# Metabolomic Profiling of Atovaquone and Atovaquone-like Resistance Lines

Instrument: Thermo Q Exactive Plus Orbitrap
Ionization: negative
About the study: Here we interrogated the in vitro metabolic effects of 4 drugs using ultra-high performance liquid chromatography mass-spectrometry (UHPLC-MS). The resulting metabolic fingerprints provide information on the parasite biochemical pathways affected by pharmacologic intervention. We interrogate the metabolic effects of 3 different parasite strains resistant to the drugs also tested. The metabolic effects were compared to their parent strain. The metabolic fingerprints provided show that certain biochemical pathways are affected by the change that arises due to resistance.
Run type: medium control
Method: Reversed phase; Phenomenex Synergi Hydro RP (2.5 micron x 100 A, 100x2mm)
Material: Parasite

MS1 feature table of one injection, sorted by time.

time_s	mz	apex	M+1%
1082	260.150	1.5e5	-
1082	527.370	1.2e5	-
1082	510.391	1.1e5	-
1082	523.339	2.7e5	-
1082	303.192	1.0e5	-
1082	512.370	1.0e5	32
1083	343.260	2.3e5	-
1083	495.344	1.9e5	29
1083	526.386	1.3e5	33
1084	497.360	1.9e5	26
1085	499.448	1.1e5	34
1087	250.158	2.4e5	13
1087	278.153	1.6e5	-
1087	354.265	1.6e5	21
1087	566.454	1.5e5	33
1087	418.263	3.4e5	20
1087	286.239	2.9e5	-
1087	301.258	2.5e5	-
1087	522.355	2.3e5	27
1087	295.203	2.0e5	19
1087	495.417	1.7e5	26
1087	369.276	1.2e5	21
1087	506.360	1.0e5	32
1087	310.239	9.0e4	-
1087	481.309	8.4e4	35
1088	344.979	2.7e5	-
1088	455.349	2.4e5	26
1088	483.344	1.6e5	22
1088	328.286	1.3e5	-
1088	331.179	1.1e5	-
1088	399.287	8.9e4	-
1088	489.295	3.1e5	24
1088	346.185	2.8e5	11
1088	481.328	2.6e5	21
1088	432.279	1.4e5	20
1088	345.189	1.2e5	-
1089	251.132	4.0e5	-
1089	284.223	3.4e5	20
1089	322.164	3.1e5	17
1089	482.324	9.3e4	-
1089	267.171	8.9e4	-
1090	342.265	1.1e5	20
1090	453.333	1.0e5	26
1090	352.250	9.4e4	-
1090	351.265	5.8e5	21
1090	301.177	3.4e5	-
1090	536.370	1.8e5	33
1091	421.308	3.6e5	25
1091	438.287	1.5e5	24
1091	520.376	1.1e5	28
1092	292.153	3.9e5	15
1093	282.948	2.1e5	-
1093	345.195	1.8e5	17
1093	337.286	1.5e5	22
1094	267.208	2.8e5	16
1094	440.302	1.7e5	23
1094	509.323	1.4e5	29
1094	478.279	8.9e4	28
1094	296.151	8.7e4	-
1094	333.218	2.1e5	20
1094	335.169	1.6e5	-
1094	386.328	1.2e5	27
1094	352.177	1.1e5	19
1094	334.173	9.0e4	-
1095	475.279	5.6e5	26
1095	456.297	1.7e5	29
1096	528.354	1.8e5	27
1096	262.121	1.5e5	14
1097	286.166	3.9e5	16
1097	525.354	3.5e5	27
1097	334.179	2.5e5	19
1097	473.323	1.9e5	31
1097	456.316	1.1e5	-
1097	454.329	2.3e5	26
1097	597.412	1.5e5	34
1098	542.381	2.8e5	29
1098	279.148	2.4e5	15
1098	404.227	1.0e5	-
1099	526.386	1.9e5	31
1099	487.350	1.7e5	24
1099	307.155	1.7e5	17
1099	349.196	1.5e5	-
1099	330.192	1.1e5	20
1099	356.281	9.2e4	-
1099	472.339	8.4e4	25
1099	325.174	8.4e4	-
1100	270.244	2.2e5	19
1100	335.211	2.1e5	17
1100	352.213	1.1e5	23
1100	428.313	1.8e5	30
1101	298.275	2.9e5	22
1101	294.244	1.4e5	22
1102	354.192	1.1e5	19
1102	319.216	1.9e5	17
1102	285.182	1.5e5	-
1102	289.087	1.1e5	21
1103	356.208	3.7e5	19
1103	344.263	1.3e5	-
1103	510.391	1.3e5	31
1103	540.365	1.1e5	32
1103	342.192	1.0e5	-
1103	344.208	9.3e4	-
1103	349.190	8.8e4	-
1105	313.213	3.5e5	18
1106	453.370	3.8e5	27
1106	393.349	2.0e5	-
1106	284.150	2.1e5	17
1107	252.197	2.9e5	14
1107	347.211	2.2e5	16
1108	266.176	4.3e5	15
1108	509.359	3.9e5	27
1108	359.292	3.6e5	-
1108	267.208	3.2e5	16
1108	395.292	2.4e5	24
1108	479.349	1.6e5	-
1108	288.174	1.3e5	-
1108	339.145	1.1e5	-
1108	429.325	9.6e4	38
1108	328.213	3.7e5	-
1109	299.198	1.2e5	-
1110	566.454	4.1e5	37
1110	312.182	3.5e5	17
1110	427.354	1.3e5	29
1111	339.302	6.7e5	20
1111	315.265	4.9e5	19
1111	385.307	1.9e5	21
1111	304.168	1.1e5	-
1111	264.160	1.1e5	-
1111	291.171	1.0e5	-
1111	295.203	6.1e5	18
1111	272.187	4.8e5	16
1111	522.355	3.7e5	31
1111	331.179	2.0e5	16
1111	495.344	1.3e5	-
1111	255.171	1.1e5	-
1112	284.187	4.4e5	18
1112	523.339	2.0e5	31
1112	332.164	1.8e5	18
1112	332.200	1.5e5	22
1112	329.281	8.6e4	-
1112	580.433	8.5e4	-
1113	401.338	3.2e5	24
1113	790.166	1.3e5	32
1113	272.150	1.1e5	-
1113	588.956	1.1e5	-
1114	394.976	4.3e5	10
1114	306.192	4.0e5	15
1114	536.370	3.4e5	29
1114	252.160	2.8e5	18
1114	300.182	2.4e5	-
1114	580.469	2.4e5	34
1114	523.375	2.9e5	30
1114	489.295	1.6e5	32
1114	537.390	1.5e5	-
1114	357.276	1.2e5	-
1114	350.234	1.1e5	-
1114	594.449	9.3e4	-
1115	481.328	6.2e5	29
1115	467.313	5.0e5	24
1115	539.370	2.3e5	26
1115	521.359	1.7e5	24
1115	538.386	1.3e5	-
1115	276.137	1.2e5	-
1115	487.339	9.1e4	-
1115	298.119	8.8e4	-
1115	250.145	8.4e4	-
1115	322.164	5.8e5	14
1115	253.144	4.3e5	14
1115	537.354	4.2e5	28
1115	469.328	3.8e5	27
1115	345.189	3.4e5	11
1115	399.287	2.7e5	-
1115	484.339	2.0e5	27
1115	503.310	2.0e5	30
1115	451.318	1.4e5	24
1115	580.396	1.2e5	-
1115	346.223	1.1e5	-
1115	366.192	1.0e5	-
1115	550.386	9.0e4	-
1116	325.213	3.2e5	17
1116	553.386	1.5e5	-
1116	471.344	1.1e5	-
1116	277.192	9.2e4	-
1116	339.229	4.0e5	23
1116	341.208	2.4e5	18
1116	279.208	2.4e5	17
1116	378.190	1.7e5	-
1116	360.293	1.4e5	-
1116	358.204	1.3e5	-
1116	266.212	1.3e5	-
1116	290.197	1.3e5	-
1116	498.355	1.2e5	-
1116	280.155	1.1e5	-
1116	593.381	1.1e5	-
1116	554.381	8.6e4	35
1117	316.907	6.3e5	6
1117	402.211	3.0e5	18
1117	257.187	2.5e5	-
1117	264.137	2.4e5	14
1117	401.215	1.5e5	-
1117	384.312	1.4e5	-
1117	281.187	1.2e5	-
1117	310.166	1.0e5	-
1119	301.213	2.3e5	20
1119	540.401	1.5e5	32
1119	262.181	1.2e5	-
1119	341.985	1.1e5	-
1119	342.265	1.1e5	-
1119	404.242	9.2e4	-
1119	303.192	1.8e5	-
1119	370.223	1.7e5	25
1119	356.281	1.5e5	18
1119	383.292	1.5e5	21
1119	372.275	1.5e5	-
1119	390.226	1.2e5	-
1119	379.224	1.1e5	-
1119	354.265	1.1e5	-
1119	305.098	9.0e4	-
1119	346.179	8.6e4	-
1120	305.173	3.9e5	15
1120	441.333	2.7e5	26
1120	426.323	1.4e5	24
1120	410.291	9.7e4	-
1121	424.307	3.5e5	26
1122	481.401	3.0e5	27
1122	511.375	1.4e5	-
1122	442.317	1.2e5	-
1122	479.385	1.2e5	30
1122	425.339	4.8e5	26
1123	319.216	4.7e5	17
1123	397.307	4.6e5	24
1123	318.184	4.2e5	-
1123	320.181	1.4e5	-
1123	581.417	9.3e4	-
1123	269.139	8.6e4	-
1123	327.201	8.6e4	-
1124	373.263	4.5e5	19
1124	283.239	1.6e5	21
1124	510.391	1.3e5	33
1124	565.422	1.0e5	-
1124	371.291	9.8e4	-
1124	337.286	9.1e4	-
1125	326.197	4.3e5	-
1125	371.255	3.0e5	23
1125	293.164	1.8e5	-
1125	388.232	1.6e5	-
1125	298.166	1.5e5	-
1125	327.229	4.5e5	18
1125	310.275	2.9e5	19
1125	347.211	2.0e5	-
1125	311.234	1.8e5	23
1125	250.181	1.8e5	-
1125	317.208	1.2e5	-
1125	293.187	1.1e5	-
1125	351.229	9.1e4	-
1125	497.396	8.9e4	-
1125	427.985	8.6e4	-
1126	457.401	3.4e5	-
1127	291.184	1.7e5	-
1127	251.213	1.6e5	-
1127	288.174	9.3e4	-
1127	342.301	4.9e5	22
1127	840.163	3.7e5	24
1127	638.953	2.9e5	14
1127	338.197	1.1e5	-
1127	308.260	1.1e5	-
1129	302.197	5.2e5	-
1129	315.229	4.6e5	19
1129	252.197	2.4e5	-
1129	255.208	1.3e5	-
1129	345.239	1.2e5	-
1129	271.203	8.8e4	-
1129	251.096	8.8e4	-
1129	317.200	5.9e5	20
1129	334.250	4.5e5	20
1129	508.375	1.5e5	30
1129	380.208	8.6e4	-
1130	469.328	2.3e5	27
1131	368.317	3.2e5	21
1131	348.201	2.5e5	12
1131	278.153	1.8e5	-
1131	524.407	1.6e5	33
1131	370.226	1.3e5	-
1131	541.386	1.1e5	29
1131	542.417	1.1e5	-
1131	324.179	2.5e5	17
1131	485.360	2.3e5	25
1131	357.276	2.2e5	19
1131	318.192	1.4e5	-
1131	347.204	1.2e5	-
1132	329.245	4.9e5	19
1132	553.386	2.4e5	29
1132	305.200	1.6e5	-
1132	537.354	1.2e5	-
1132	250.217	1.1e5	-
1132	294.148	1.1e5	-
1132	372.220	1.9e5	-
1132	346.179	1.9e5	18
1132	308.187	1.3e5	18
1132	434.310	8.9e4	-
1133	392.205	1.9e5	24
1133	416.227	1.6e5	-
1134	294.171	2.2e5	17
1134	381.276	3.8e5	22
1134	267.160	1.6e5	-
1135	374.308	6.1e5	20
1135	365.244	4.2e5	21
1135	444.973	4.0e5	10
1135	332.244	1.7e5	-
1135	373.312	1.4e5	-
1135	471.344	1.3e5	24
1135	418.315	1.2e5	33
1135	346.260	1.2e5	-
1135	362.255	1.2e5	-
1135	458.404	9.8e4	-
1136	395.328	2.2e5	24
1136	394.294	1.7e5	23
1136	541.458	1.5e5	34
1137	264.137	3.4e5	13
1137	275.186	2.4e5	15
1137	455.313	2.3e5	24
1137	521.359	1.3e5	-
1137	384.312	9.8e4	-
1137	330.184	2.6e5	19
1137	579.511	1.6e5	36
1138	451.318	8.8e4	-
1138	408.312	8.8e4	-
1138	302.189	6.3e5	23
1138	493.365	2.5e5	31
1138	391.274	1.7e5	-
1138	304.213	1.2e5	-
1138	309.255	9.6e4	-
1139	353.281	3.4e5	22
1139	359.211	1.9e5	25
1139	316.168	1.7e5	-
1139	509.396	1.6e5	25
1139	260.142	9.2e4	-
1139	385.307	2.6e5	23
1139	323.234	1.6e5	23
1139	537.391	8.6e4	-
1140	284.223	4.5e5	21
1140	399.250	1.7e5	23
1140	322.197	1.1e5	-
1140	375.206	1.0e5	-
1140	550.386	9.7e4	-
1141	316.249	5.7e5	18
1141	320.200	3.4e5	-
1141	525.391	1.4e5	29
1141	434.266	1.2e5	26
1142	688.950	4.0e5	18
1142	343.971	2.5e5	-
1142	624.954	9.5e4	-
1142	818.102	8.5e4	-
1142	359.255	6.4e5	20
1142	331.179	5.0e5	-
1142	890.159	4.8e5	28
1142	357.239	3.2e5	19
1142	355.224	3.1e5	20
1142	407.255	2.3e5	27
1142	522.354	2.2e5	25
1142	318.228	1.8e5	18
1142	253.144	1.7e5	-
1142	333.177	1.5e5	-
1142	352.249	1.5e5	-
1142	285.218	1.3e5	-
1142	526.386	1.1e5	-
1142	333.195	1.1e5	-
1142	381.240	9.9e4	-
1143	391.978	6.6e5	9
1143	330.229	4.2e5	17
1143	286.202	3.7e5	19
1143	444.053	3.2e5	-
1143	314.234	2.9e5	18
1143	460.029	1.7e5	-
1143	309.171	1.6e5	17
1143	372.239	1.6e5	-
1143	366.229	1.4e5	28
1143	306.184	1.0e5	-
1143	370.223	9.7e4	-
1144	592.396	1.1e5	-
1145	311.975	3.6e5	-
1145	345.195	1.3e5	-
1145	484.412	8.9e4	-
1145	335.211	4.5e5	-
1145	309.218	3.9e5	19
1145	396.323	3.9e5	25
1145	402.211	2.1e5	17
1145	258.207	1.4e5	-
1145	313.250	1.2e5	-
1145	401.215	1.0e5	-
1145	294.184	9.4e4	-
1145	596.428	9.2e4	37
1146	349.226	2.1e5	-
1146	318.192	1.7e5	-
1146	337.208	1.4e5	-
1146	378.190	1.2e5	-
1146	373.312	9.9e4	-
1146	319.216	6.1e5	17
1146	374.308	4.2e5	20
1146	283.239	3.1e5	21
